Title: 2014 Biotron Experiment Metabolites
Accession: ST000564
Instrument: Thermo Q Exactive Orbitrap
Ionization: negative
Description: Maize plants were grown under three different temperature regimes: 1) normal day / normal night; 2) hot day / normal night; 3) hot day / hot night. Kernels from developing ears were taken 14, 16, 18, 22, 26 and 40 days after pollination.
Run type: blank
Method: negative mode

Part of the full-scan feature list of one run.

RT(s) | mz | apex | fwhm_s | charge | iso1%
679 | 211.134 | 2.7e4 | 7 | - | -
679 | 113.011 | 2.2e4 | 8 | - | -
679 | 305.061 | 2.0e4 | 3 | - | -
679 | 84.990 | 5.8e4 | 334 | - | -
679 | 159.066 | 1.5e4 | 3 | - | -
679 | 153.019 | 1.5e4 | 13 | - | -
680 | 96.960 | 1.9e5 | 9 | - | -
680 | 113.110 | 2.5e4 | 2 | - | -
680 | 91.093 | 1.8e4 | 2 | - | -
680 | 90.981 | 3.5e4 | 17 | - | -
680 | 244.939 | 1.5e4 | 2 | - | -
681 | 306.919 | 1.2e5 | 423 | - | -
681 | 232.985 | 2.8e4 | 15 | - | -
681 | 165.092 | 2.8e4 | 5 | - | -
682 | 442.894 | 3.0e4 | 37 | - | -
682 | 384.884 | 1.7e4 | 6 | - | -
682 | 247.134 | 1.5e4 | 3 | - | -
682 | 198.894 | 2.2e4 | 5 | - | -
683 | 227.128 | 3.6e4 | 5 | - | -
683 | 87.008 | 1.7e5 | 6 | - | -
683 | 127.040 | 1.5e4 | 4 | - | -
684 | 217.144 | 3.2e4 | 15 | - | -
684 | 199.134 | 2.5e4 | 12 | - | -
684 | 200.057 | 1.8e4 | 3 | - | -
684 | 140.986 | 9.6e4 | 5 | - | -
684 | 75.008 | 5.9e4 | 4 | - | -
684 | 130.992 | 1.7e4 | 5 | - | -
685 | 112.972 | 6.8e4 | 18 | - | -
685 | 237.113 | 2.5e4 | 4 | - | -
685 | 187.134 | 7.6e4 | 5 | 1 | 15
685 | 199.097 | 5.1e4 | 5 | - | -
685 | 256.939 | 4.8e4 | 6 | - | -
685 | 258.936 | 2.7e4 | 7 | - | -
685 | 255.121 | 2.0e4 | 3 | - | -
686 | 188.951 | 1.3e5 | 6 | 1 | 11
686 | 374.254 | 2.6e4 | 5 | - | -
686 | 372.973 | 2.2e4 | 5 | - | -
686 | 257.175 | 1.6e4 | 5 | - | -
686 | 113.016 | 4.4e4 | 7 | - | -
686 | 109.041 | 1.6e4 | 2 | - | -
686 | 75.008 | 5.8e4 | 2 | - | -
686 | 91.026 | 3.3e4 | 7 | - | -
686 | 251.092 | 2.9e4 | 5 | - | -
686 | 318.952 | 2.2e4 | 5 | - | -
686 | 173.082 | 1.9e4 | 5 | - | -
687 | 152.035 | 2.1e4 | 10 | - | -
687 | 87.008 | 1.6e5 | 25 | - | -
687 | 313.238 | 2.7e4 | 5 | - | -
688 | 146.961 | 1.2e5 | 3 | - | -
688 | 126.031 | 1.8e4 | 21 | - | -
688 | 75.008 | 5.8e4 | 5 | - | -
688 | 115.920 | 1.8e4 | 30 | - | -
688 | 262.911 | 1.6e4 | 14 | - | -
689 | 118.927 | 2.1e4 | 2 | - | -
689 | 113.011 | 1.9e4 | 6 | - | -
689 | 177.040 | 1.5e4 | 8 | - | -
689 | 146.961 | 1.3e5 | 2 | - | -
689 | 184.916 | 9.3e4 | 412 | - | -
689 | 225.061 | 1.7e4 | 23 | - | -
690 | 98.955 | 5.6e4 | 66 | - | -
690 | 112.953 | 4.3e4 | 8 | - | -
690 | 239.129 | 1.7e4 | 6 | - | -
691 | 96.960 | 1.9e5 | 6 | - | -
691 | 290.197 | 2.2e4 | 13 | - | -
691 | 221.082 | 1.2e5 | 9 | 1 | 14
691 | 90.985 | 1.9e4 | 12 | - | -
691 | 332.921 | 1.5e4 | 2 | - | -
691 | 388.874 | 1.5e4 | 5 | - | -
692 | 126.020 | 1.7e4 | 4 | - | -
692 | 112.982 | 1.1e5 | 97 | - | -
692 | 289.069 | 3.4e4 | 9 | - | -
692 | 78.958 | 3.0e4 | 90 | - | -
692 | 118.927 | 2.2e4 | 4 | - | -
692 | 353.194 | 1.6e4 | 4 | - | -
692 | 96.960 | 1.8e5 | 2 | - | -
692 | 140.986 | 9.5e4 | 9 | - | -
692 | 395.211 | 6.2e4 | 5 | 1 | 26
692 | 315.181 | 4.2e4 | 5 | - | -
692 | 112.960 | 2.4e4 | 5 | - | -
693 | 285.207 | 7.0e4 | 15 | - | -
693 | 328.903 | 2.6e4 | 17 | - | -
693 | 447.134 | 2.0e4 | 5 | - | -
693 | 194.966 | 1.8e4 | 6 | - | -
693 | 296.981 | 1.5e4 | 2 | - | -
694 | 113.011 | 1.9e4 | 8 | - | -
694 | 286.210 | 1.6e4 | 7 | - | -
694 | 316.874 | 1.6e4 | 2 | - | -
694 | 656.885 | 1.6e4 | 2 | - | -
694 | 75.008 | 6.5e4 | 4 | - | -
694 | 113.016 | 4.4e4 | 4 | - | -
694 | 118.927 | 2.1e4 | 4 | - | -
695 | 198.894 | 2.2e4 | 6 | - | -
695 | 358.260 | 1.6e4 | 4 | - | -
695 | 96.960 | 1.9e5 | 3 | - | -
696 | 91.013 | 5.2e4 | 24 | - | -
696 | 264.072 | 1.7e4 | 4 | - | -
697 | 91.026 | 3.5e4 | 20 | - | -
697 | 118.927 | 2.7e4 | 2 | - | -
697 | 193.907 | 2.1e4 | 2 | - | -
697 | 140.986 | 1.1e5 | 5 | - | -
697 | 333.129 | 2.9e4 | 5 | - | -
697 | 112.953 | 4.6e4 | 4 | - | -
698 | 265.142 | 9.8e4 | 4 | 1 | 18
698 | 313.238 | 4.1e4 | 12 | - | -
698 | 171.103 | 4.9e4 | 11 | - | -
698 | 318.061 | 1.5e4 | 2 | - | -
699 | 387.286 | 5.1e4 | 5 | - | -
699 | 247.059 | 8.1e4 | 6 | - | -
699 | 180.079 | 5.0e4 | 8 | - | -
699 | 417.192 | 1.8e4 | 4 | - | -
699 | 315.046 | 1.7e4 | 5 | - | -
699 | 330.979 | 1.0e5 | 7 | - | -
699 | 357.092 | 3.3e4 | 4 | - | -
699 | 118.927 | 2.3e4 | 2 | - | -
699 | 138.020 | 1.7e4 | 4 | - | -
700 | 96.960 | 1.8e5 | 9 | - | -
700 | 143.108 | 1.7e4 | 11 | - | -
700 | 93.007 | 1.2e5 | 65 | - | -
700 | 211.134 | 1.7e4 | 8 | - | -
700 | 118.933 | 1.5e4 | 6 | - | -
701 | 395.211 | 7.7e4 | 6 | 1 | 25
701 | 360.275 | 3.8e4 | 4 | 1 | 22
701 | 180.075 | 2.4e4 | 5 | - | -
701 | 462.963 | 2.4e4 | 5 | - | -
701 | 138.860 | 1.5e4 | 8 | - | -
701 | 118.927 | 2.7e4 | 2 | - | -
701 | 91.022 | 1.8e4 | 8 | - | -
702 | 125.024 | 1.8e4 | 9 | - | -
702 | 140.981 | 1.7e4 | 27 | - | -
703 | 185.082 | 1.5e4 | 6 | - | -
703 | 90.994 | 4.5e4 | 5 | - | -
703 | 113.011 | 2.3e4 | 7 | - | -
703 | 270.207 | 3.6e4 | 4 | - | -
704 | 113.024 | 3.6e4 | 63 | - | -
704 | 129.019 | 3.0e4 | 41 | - | -
704 | 120.057 | 1.6e4 | 2 | - | -
704 | 140.986 | 9.9e4 | 3 | - | -
704 | 75.008 | 6.6e4 | 11 | - | -
704 | 252.100 | 2.1e4 | 4 | - | -
704 | 208.106 | 1.5e4 | 3 | - | -
705 | 251.092 | 9.5e4 | 5 | 1 | 16
705 | 118.927 | 2.6e4 | 5 | - | -
705 | 553.005 | 2.2e4 | 5 | - | -
705 | 485.019 | 1.2e5 | 5 | 1 | 25
705 | 319.080 | 1.8e4 | 4 | - | -
705 | 168.989 | 1.8e4 | 6 | - | -
705 | 170.944 | 1.1e5 | 8 | - | -
705 | 407.041 | 1.7e4 | 4 | - | -
705 | 109.041 | 1.6e4 | 2 | - | -
705 | 341.062 | 1.5e4 | 3 | - | -
706 | 207.102 | 1.0e5 | 5 | - | -
706 | 253.144 | 7.0e4 | 5 | - | -
706 | 332.921 | 1.6e4 | 7 | - | -
706 | 321.131 | 2.1e4 | 4 | - | -
706 | 255.160 | 2.0e4 | 5 | - | -
706 | 91.015 | 1.9e4 | 2 | - | -
706 | 111.031 | 1.9e4 | 5 | - | -
706 | 656.885 | 1.6e4 | 3 | - | -
707 | 397.220 | 1.1e5 | 5 | 1 | 24
707 | 465.207 | 4.1e4 | 5 | 1 | 24
707 | 264.992 | 2.0e4 | 7 | - | -
707 | 89.024 | 1.5e5 | 36 | - | -
707 | 118.927 | 2.4e4 | 2 | - | -
708 | 96.960 | 1.8e5 | 4 | - | -
708 | 140.986 | 1.1e5 | 2 | - | -
708 | 287.223 | 2.0e4 | 4 | - | -
708 | 273.207 | 1.6e4 | 2 | - | -
708 | 285.207 | 6.4e4 | 6 | 1 | 22
709 | 140.986 | 1.0e5 | 2 | - | -
709 | 112.972 | 7.3e4 | 3 | - | -
709 | 112.960 | 2.1e4 | 5 | - | -
709 | 90.985 | 1.5e4 | 5 | - | -
709 | 170.944 | 1.1e5 | 164 | - | -
709 | 123.009 | 1.6e4 | 3 | - | -
710 | 75.008 | 6.2e4 | 5 | - | -
710 | 90.994 | 4.7e4 | 7 | - | -
710 | 343.212 | 2.0e4 | 9 | - | -
711 | 299.186 | 1.5e4 | 4 | - | -
711 | 399.236 | 1.5e4 | 2 | - | -
712 | 331.249 | 5.1e4 | 9 | 1 | 26
712 | 362.875 | 1.7e4 | 5 | - | -
712 | 205.087 | 4.3e4 | 6 | - | -
712 | 118.927 | 2.6e4 | 6 | - | -
712 | 96.960 | 1.8e5 | 6 | - | -
713 | 140.986 | 1.0e5 | 3 | - | -
713 | 277.144 | 1.7e4 | 7 | - | -
713 | 311.186 | 6.2e4 | 4 | 1 | 21
713 | 193.087 | 5.3e4 | 5 | - | -
713 | 113.005 | 1.6e4 | 4 | - | -
713 | 130.966 | 1.5e4 | 8 | - | -
713 | 293.179 | 2.4e4 | 4 | - | -
714 | 112.961 | 1.6e4 | 7 | - | -
714 | 90.994 | 4.4e4 | 5 | - | -
714 | 139.004 | 2.0e4 | 23 | - | -
714 | 244.897 | 1.7e4 | 4 | - | -
715 | 87.008 | 1.5e5 | 4 | - | -
715 | 360.275 | 3.4e4 | 5 | - | -
715 | 193.907 | 1.6e4 | 4 | - | -
716 | 325.202 | 2.9e4 | 11 | - | -
716 | 273.207 | 1.5e4 | 3 | - | -
716 | 313.165 | 3.5e4 | 5 | 1 | 25
716 | 194.095 | 1.5e4 | 4 | - | -
716 | 331.042 | 6.2e4 | 6 | - | -
716 | 241.144 | 2.3e4 | 15 | - | -
717 | 96.960 | 1.7e5 | 2 | - | -
717 | 219.007 | 2.2e4 | 5 | - | -
717 | 187.134 | 7.8e4 | 10 | 1 | 13
718 | 89.024 | 1.5e5 | 18 | - | -
718 | 140.986 | 1.1e5 | 3 | - | -
718 | 113.110 | 2.5e4 | 17 | - | -
718 | 255.121 | 2.2e4 | 7 | - | -
718 | 91.093 | 1.7e4 | 11 | - | -
718 | 207.139 | 2.1e4 | 5 | - | -
718 | 357.264 | 2.3e4 | 6 | - | -
718 | 249.077 | 2.3e4 | 4 | - | -
719 | 287.223 | 3.5e4 | 6 | 1 | 15
719 | 255.160 | 1.8e4 | 7 | - | -
719 | 356.244 | 1.6e4 | 6 | - | -
720 | 96.960 | 1.7e5 | 3 | - | -
720 | 353.194 | 1.7e4 | 6 | - | -
720 | 129.056 | 1.7e4 | 7 | - | -
721 | 129.976 | 1.8e5 | 189 | - | -
721 | 285.207 | 7.2e4 | 6 | - | -
721 | 75.008 | 6.2e4 | 14 | - | -
721 | 307.155 | 2.9e4 | 4 | - | -
721 | 231.160 | 2.6e4 | 12 | - | -
721 | 118.927 | 2.6e4 | 8 | - | -
721 | 113.012 | 2.1e4 | 3 | - | -
721 | 213.149 | 1.9e4 | 9 | - | -
721 | 127.040 | 1.8e4 | 6 | - | -
721 | 91.026 | 3.3e4 | 6 | - | -
722 | 305.082 | 4.2e4 | 5 | - | -
722 | 112.960 | 2.6e4 | 2 | - | -
722 | 90.985 | 1.8e4 | 3 | - | -
722 | 91.015 | 1.7e4 | 3 | - | -
722 | 362.875 | 1.6e4 | 6 | - | -
722 | 96.960 | 1.6e5 | 2 | - | -
722 | 93.007 | 1.1e5 | 7 | - | -
722 | 250.965 | 4.4e4 | 283 | - | -
722 | 87.008 | 1.5e5 | 34 | - | -
723 | 140.986 | 1.1e5 | 5 | - | -
723 | 113.011 | 2.1e4 | 5 | - | -
724 | 431.338 | 2.2e4 | 4 | - | -
724 | 185.082 | 1.5e4 | 7 | - | -
724 | 112.972 | 8.4e4 | 9 | - | -
724 | 90.994 | 5.5e4 | 8 | - | -
724 | 296.997 | 4.7e4 | 5 | - | -
725 | 285.117 | 5.8e4 | 5 | 1 | 14
725 | 146.961 | 9.3e4 | 51 | - | -
725 | 112.960 | 2.5e4 | 7 | - | -
725 | 120.020 | 1.6e4 | 8 | - | -
726 | 350.246 | 2.8e4 | 3 | - | -
726 | 183.102 | 2.0e4 | 5 | - | -
726 | 201.149 | 3.6e4 | 6 | - | -
727 | 91.021 | 2.0e4 | 3 | - | -
727 | 257.175 | 5.0e4 | 5 | - | -
727 | 113.016 | 4.1e4 | 10 | - | -
728 | 656.885 | 1.6e4 | 6 | - | -
728 | 128.960 | 4.5e4 | 450 | - | -
728 | 112.960 | 2.5e4 | 6 | - | -
728 | 113.011 | 2.5e4 | 1 | - | -
728 | 271.134 | 1.7e4 | 2 | - | -
728 | 140.986 | 1.1e5 | 5 | - | -
729 | 92.974 | 1.7e4 | 3 | - | -
729 | 411.322 | 1.8e4 | 5 | - | -
729 | 90.985 | 1.5e4 | 2 | - | -
729 | 232.935 | 1.7e4 | 4 | - | -
729 | 198.894 | 1.6e4 | 11 | - | -
729 | 352.919 | 1.5e4 | 1 | - | -
730 | 140.986 | 1.1e5 | 8 | - | -
730 | 520.909 | 7.0e4 | 278 | 1 | 7
730 | 453.925 | 1.6e4 | 5 | - | -
730 | 368.977 | 2.3e4 | 10 | - | -
730 | 292.987 | 1.6e4 | 1 | - | -
730 | 91.022 | 1.5e4 | 3 | - | -
731 | 162.077 | 1.6e4 | 4 | - | -
731 | 112.972 | 7.2e4 | 4 | - | -
731 | 75.008 | 6.6e4 | 16 | - | -
731 | 279.160 | 6.5e4 | 6 | 1 | 30
731 | 90.985 | 1.5e4 | 6 | - | -
732 | 312.226 | 2.7e4 | 19 | 1 | 22
732 | 218.963 | 1.8e4 | 5 | - | -
732 | 96.960 | 1.6e5 | 3 | - | -
732 | 379.209 | 2.7e4 | 12 | - | -
732 | 251.129 | 1.7e4 | 3 | - | -
732 | 91.022 | 1.7e4 | 3 | - | -
732 | 423.133 | 1.5e4 | 5 | - | -
733 | 177.092 | 9.0e4 | 5 | 1 | 14
733 | 269.176 | 2.1e4 | 5 | - | -
733 | 429.150 | 1.5e5 | 5 | 1 | 21
733 | 236.105 | 6.6e4 | 4 | 1 | 15
733 | 497.139 | 5.0e4 | 4 | 1 | 25
733 | 112.004 | 3.6e4 | 122 | - | -
733 | 356.244 | 3.6e4 | 6 | - | -
733 | 351.134 | 3.1e4 | 4 | - | -
733 | 236.142 | 2.2e4 | 5 | - | -
733 | 193.907 | 2.2e4 | 8 | - | -
733 | 343.212 | 2.1e4 | 6 | - | -
733 | 218.986 | 1.7e4 | 8 | - | -
733 | 221.154 | 5.2e4 | 4 | - | -
733 | 329.153 | 2.3e4 | 4 | - | -
734 | 249.964 | 9.1e4 | 409 | - | -
734 | 273.207 | 4.1e4 | 5 | - | -
734 | 220.146 | 2.8e4 | 4 | - | -
734 | 395.243 | 2.4e4 | 4 | - | -
734 | 565.124 | 2.0e4 | 4 | - | -
734 | 93.007 | 1.1e5 | 12 | - | -
734 | 211.134 | 1.7e4 | 7 | - | -
734 | 229.997 | 1.5e4 | 3 | - | -
735 | 96.960 | 1.7e5 | 4 | - | -
735 | 360.275 | 1.3e5 | 6 | 1 | 21
735 | 285.207 | 1.2e5 | 7 | 1 | 16
735 | 353.195 | 2.3e4 | 7 | - | -
735 | 113.011 | 2.1e4 | 6 | - | -
735 | 350.246 | 1.9e4 | 4 | - | -
736 | 113.018 | 4.0e4 | 11 | - | -
736 | 94.995 | 1.8e4 | 13 | - | -
736 | 190.991 | 1.6e4 | 4 | - | -
736 | 189.889 | 1.6e4 | 2 | - | -
737 | 377.158 | 7.3e4 | 6 | 1 | 24
737 | 513.132 | 1.6e4 | 2 | - | -
737 | 355.176 | 2.1e4 | 6 | - | -
738 | 89.024 | 1.6e5 | 6 | - | -
738 | 140.986 | 1.2e5 | 2 | - | -
738 | 171.066 | 2.1e4 | 7 | - | -
738 | 512.959 | 1.9e4 | 5 | - | -
738 | 207.139 | 7.7e4 | 7 | 1 | 18
738 | 132.992 | 1.7e4 | 16 | - | -
738 | 129.976 | 1.7e5 | 10 | - | -
738 | 380.976 | 6.6e4 | 9 | - | -
739 | 96.960 | 1.6e5 | 3 | - | -
739 | 445.975 | 2.6e4 | 9 | - | -
739 | 280.983 | 1.6e4 | 3 | - | -
739 | 113.017 | 4.8e4 | 36 | - | -
739 | 112.960 | 2.5e4 | 6 | - | -
739 | 119.947 | 1.7e4 | 11 | - | -
739 | 335.018 | 1.7e4 | 5 | - | -
739 | 90.985 | 1.6e4 | 6 | - | -
739 | 113.010 | 2.3e4 | 2 | - | -
739 | 140.981 | 1.9e4 | 11 | - | -
740 | 307.155 | 2.0e4 | 6 | - | -
740 | 91.022 | 1.6e4 | 4 | - | -
740 | 91.026 | 3.1e4 | 4 | - | -
740 | 143.035 | 1.9e4 | 30 | - | -
740 | 330.237 | 1.8e4 | 8 | - | -
741 | 90.980 | 3.3e4 | 15 | - | -
741 | 112.954 | 4.8e4 | 7 | - | -
741 | 173.082 | 1.7e4 | 5 | - | -
742 | 123.020 | 1.9e4 | 15 | - | -
742 | 112.972 | 8.4e4 | 5 | - | -
742 | 90.994 | 5.8e4 | 12 | - | -
742 | 358.260 | 2.1e4 | 5 | - | -
742 | 397.220 | 1.8e4 | 12 | - | -
743 | 140.986 | 1.2e5 | 5 | - | -
743 | 355.210 | 2.7e4 | 4 | - | -
743 | 197.118 | 1.9e4 | 5 | - | -
743 | 313.239 | 1.7e5 | 17 | - | -
743 | 287.223 | 1.4e5 | 4 | 1 | 20
743 | 142.982 | 4.8e4 | 44 | - | -
743 | 381.226 | 4.0e4 | 9 | - | -
744 | 75.008 | 5.7e4 | 8 | - | -
744 | 252.088 | 3.0e4 | 4 | - | -
744 | 112.953 | 4.5e4 | 3 | - | -
744 | 113.012 | 1.5e4 | 3 | - | -
745 | 193.907 | 2.2e4 | 5 | - | -
745 | 129.056 | 1.8e4 | 2 | - | -
745 | 90.994 | 4.5e4 | 2 | - | -
745 | 355.176 | 2.3e4 | 6 | - | -
745 | 113.016 | 3.6e4 | 3 | - | -
746 | 343.212 | 3.6e4 | 4 | - | -
746 | 96.960 | 1.6e5 | 10 | - | -
746 | 113.011 | 2.2e4 | 3 | - | -
746 | 209.154 | 1.9e4 | 5 | - | -
746 | 269.176 | 1.6e4 | 4 | - | -
747 | 307.155 | 2.0e4 | 5 | - | -
747 | 451.068 | 1.7e4 | 5 | - | -
747 | 452.922 | 1.4e5 | 388 | - | -
747 | 368.977 | 9.3e4 | 7 | 1 | 6
747 | 435.297 | 5.1e4 | 5 | 1 | 28
747 | 397.011 | 6.5e4 | 7 | 1 | 25
748 | 346.974 | 1.6e4 | 4 | - | -
748 | 475.028 | 1.1e5 | 8 | 1 | 25
748 | 283.191 | 1.6e4 | 6 | - | -
749 | 413.969 | 2.1e4 | 7 | - | -
749 | 424.031 | 2.5e4 | 6 | - | -
749 | 119.025 | 1.6e4 | 9 | - | -
750 | 140.986 | 1.2e5 | 8 | - | -
750 | 185.118 | 4.7e4 | 9 | - | -
751 | 277.181 | 3.5e4 | 4 | - | -
751 | 224.093 | 2.4e4 | 4 | - | -
751 | 96.960 | 1.5e5 | 1 | - | -
751 | 75.008 | 5.8e4 | 9 | - | -
751 | 142.982 | 5.2e4 | 6 | - | -
751 | 301.238 | 2.8e4 | 4 | - | -
751 | 353.194 | 2.5e4 | 5 | - | -
751 | 286.210 | 1.9e4 | 4 | - | -
751 | 355.210 | 3.2e4 | 4 | - | -
752 | 287.223 | 1.1e5 | 5 | 1 | 21
752 | 281.062 | 6.6e4 | 6 | - | -
752 | 113.018 | 4.7e4 | 6 | - | -
